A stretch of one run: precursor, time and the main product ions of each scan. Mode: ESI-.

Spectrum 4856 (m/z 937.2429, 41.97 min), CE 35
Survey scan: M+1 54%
919.298:345 918.225:999 906.182:556 846.426:412 686.385:679 677.221:380 653.314:310 613.585:401 598.173:316 567.036:641 565.160:463 511.129:319 477.573:387 346.233:241

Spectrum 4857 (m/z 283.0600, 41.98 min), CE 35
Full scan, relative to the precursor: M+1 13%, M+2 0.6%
268.044:999

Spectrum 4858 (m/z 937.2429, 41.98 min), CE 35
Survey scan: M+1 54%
920.371:528 919.552:379 915.978:891 908.266:340 851.037:699 776.449:527 722.635:583 722.029:291 692.733:745 587.608:700 566.328:413 522.319:946 492.241:999 343.371:364

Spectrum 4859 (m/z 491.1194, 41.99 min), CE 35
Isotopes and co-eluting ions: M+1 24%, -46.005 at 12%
447.071:499 444.955:49 285.089:999 284.096:575 283.117:712

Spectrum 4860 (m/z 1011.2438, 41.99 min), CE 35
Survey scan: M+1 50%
994.204:240 993.497:130 992.151:273 984.374:155 981.976:104 967.283:139 932.599:999 914.151:108 892.862:154 808.457:214 727.571:440 716.340:270 627.193:119 443.918:129

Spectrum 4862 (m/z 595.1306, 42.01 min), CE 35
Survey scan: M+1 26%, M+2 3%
576.919:43 397.088:999 389.202:122 371.109:771 353.188:68 327.186:141 223.172:78 197.060:57 173.050:58

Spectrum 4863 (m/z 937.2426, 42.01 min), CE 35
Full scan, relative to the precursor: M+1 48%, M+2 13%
923.191:177 920.531:566 919.411:999 906.207:225 890.667:293 856.261:170 852.622:146 816.779:267 775.380:484 658.047:180 654.399:577 567.474:195 500.597:193 297.687:195

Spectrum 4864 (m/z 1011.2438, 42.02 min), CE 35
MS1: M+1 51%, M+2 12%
1001.684:279 993.137:611 988.557:218 981.473:560 978.433:999 969.610:209 967.631:241 947.404:467 915.525:184 778.521:196 767.219:381 727.601:331 631.451:708 537.604:172

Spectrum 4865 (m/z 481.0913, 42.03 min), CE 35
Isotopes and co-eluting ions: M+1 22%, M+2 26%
283.107:999

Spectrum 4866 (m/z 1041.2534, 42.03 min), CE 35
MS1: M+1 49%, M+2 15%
1023.468:999 1022.404:222 997.666:412 988.696:106 877.492:135 849.205:115 693.597:260 671.366:335 585.299:623 448.981:190 428.970:488 389.154:625 363.215:96 333.987:97

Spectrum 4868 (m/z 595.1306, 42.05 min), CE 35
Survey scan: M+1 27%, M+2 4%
398.112:50 397.050:999 389.168:125 372.122:54 371.069:709 353.113:50 327.129:155 223.098:86 197.043:53 173.000:64

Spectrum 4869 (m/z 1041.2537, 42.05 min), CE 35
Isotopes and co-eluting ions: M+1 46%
1023.414:429 1009.719:228 1007.076:308 996.902:170 953.640:164 927.604:999 926.356:225 879.208:322 796.542:244 795.339:313 601.074:548 561.489:200 557.077:415 469.149:114

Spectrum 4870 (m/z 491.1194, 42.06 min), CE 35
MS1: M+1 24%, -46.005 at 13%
447.332:412 446.726:161 285.165:999 284.110:531 283.095:630

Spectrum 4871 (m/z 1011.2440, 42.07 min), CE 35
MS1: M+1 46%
993.584:320 992.459:195 952.853:139 952.036:105 949.826:212 943.623:90 903.556:160 886.595:166 862.650:134 849.452:241 726.972:999 716.029:256 705.190:105 497.398:97

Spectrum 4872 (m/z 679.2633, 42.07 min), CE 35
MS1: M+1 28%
647.293:77 619.231:165 575.305:54 335.188:999 317.128:100 273.095:128

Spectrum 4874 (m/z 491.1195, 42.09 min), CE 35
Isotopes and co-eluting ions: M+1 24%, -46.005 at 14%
445.087:227 283.086:999

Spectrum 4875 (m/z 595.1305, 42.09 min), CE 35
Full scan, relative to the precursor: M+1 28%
397.067:999 389.086:120 371.084:742 353.182:53 327.122:150 265.142:56 223.121:87 197.082:46 172.992:72

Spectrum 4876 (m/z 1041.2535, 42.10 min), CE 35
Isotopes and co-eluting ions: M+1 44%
1026.819:194 1025.662:487 1023.393:170 1017.711:999 1009.607:463 1007.609:237 997.340:191 961.657:331 937.131:216 905.508:514 894.547:578 879.529:421 840.405:182 378.135:189

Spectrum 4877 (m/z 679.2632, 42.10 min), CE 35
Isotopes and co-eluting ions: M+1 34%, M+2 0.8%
647.349:73 619.262:195 575.329:50 335.180:999 317.245:104 273.126:135

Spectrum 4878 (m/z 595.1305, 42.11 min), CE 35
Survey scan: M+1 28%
477.148:156 399.131:171 398.088:999 397.093:605 390.240:111 389.182:87 373.190:107 372.159:788 371.112:585 357.203:99 328.138:108 327.070:112 223.068:93 197.028:101

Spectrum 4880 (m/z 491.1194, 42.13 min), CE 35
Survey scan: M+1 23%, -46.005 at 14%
445.128:240 283.077:999

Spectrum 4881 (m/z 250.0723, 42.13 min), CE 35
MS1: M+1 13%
232.109:46 134.990:58 131.941:999

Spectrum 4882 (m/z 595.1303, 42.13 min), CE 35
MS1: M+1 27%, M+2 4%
477.213:85 399.136:215 398.079:999 397.042:568 390.216:91 373.067:173 372.082:746 371.162:699 357.293:96 328.146:140 327.110:119 224.074:78 223.021:92 197.087:145

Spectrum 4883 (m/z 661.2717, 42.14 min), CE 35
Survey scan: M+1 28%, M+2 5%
599.291:83 559.292:361 517.319:999

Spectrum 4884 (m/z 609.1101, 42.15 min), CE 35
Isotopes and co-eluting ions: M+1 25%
576.999:71 565.010:628 521.080:173 447.369:136 429.236:328 410.902:306 385.173:94 371.139:999 367.084:187 327.053:869 285.182:508 284.051:212 265.131:117 197.028:140

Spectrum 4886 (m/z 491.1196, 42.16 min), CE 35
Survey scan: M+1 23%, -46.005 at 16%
445.082:245 283.114:999

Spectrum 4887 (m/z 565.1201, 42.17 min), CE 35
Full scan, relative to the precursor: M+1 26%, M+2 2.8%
546.938:47 389.119:89 371.127:792 367.151:999 327.160:142 323.169:44 265.186:54 261.148:43 197.089:61 193.098:65 172.998:86

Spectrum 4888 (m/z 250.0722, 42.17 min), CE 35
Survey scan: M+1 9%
232.069:50 135.054:59 132.026:999

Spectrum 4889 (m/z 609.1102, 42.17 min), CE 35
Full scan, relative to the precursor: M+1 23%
576.510:91 565.022:730 521.101:138 429.242:437 411.055:374 385.084:241 371.005:999 367.159:276 353.238:93 327.185:839 285.158:432 284.139:216 265.112:197 197.008:114

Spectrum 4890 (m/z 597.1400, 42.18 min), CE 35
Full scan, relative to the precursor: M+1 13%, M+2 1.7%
578.126:103 399.183:203 398.102:999 397.190:655 390.181:111 389.175:81 373.108:117 372.084:733 371.115:480 328.201:100 327.167:123 224.078:68 223.042:67 197.070:176

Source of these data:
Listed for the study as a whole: food metagenome, blank sample
Acquired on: LTQ-FT (Thermo Fisher Scientific)
This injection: organism: food metagenome; food: Tofu
Title: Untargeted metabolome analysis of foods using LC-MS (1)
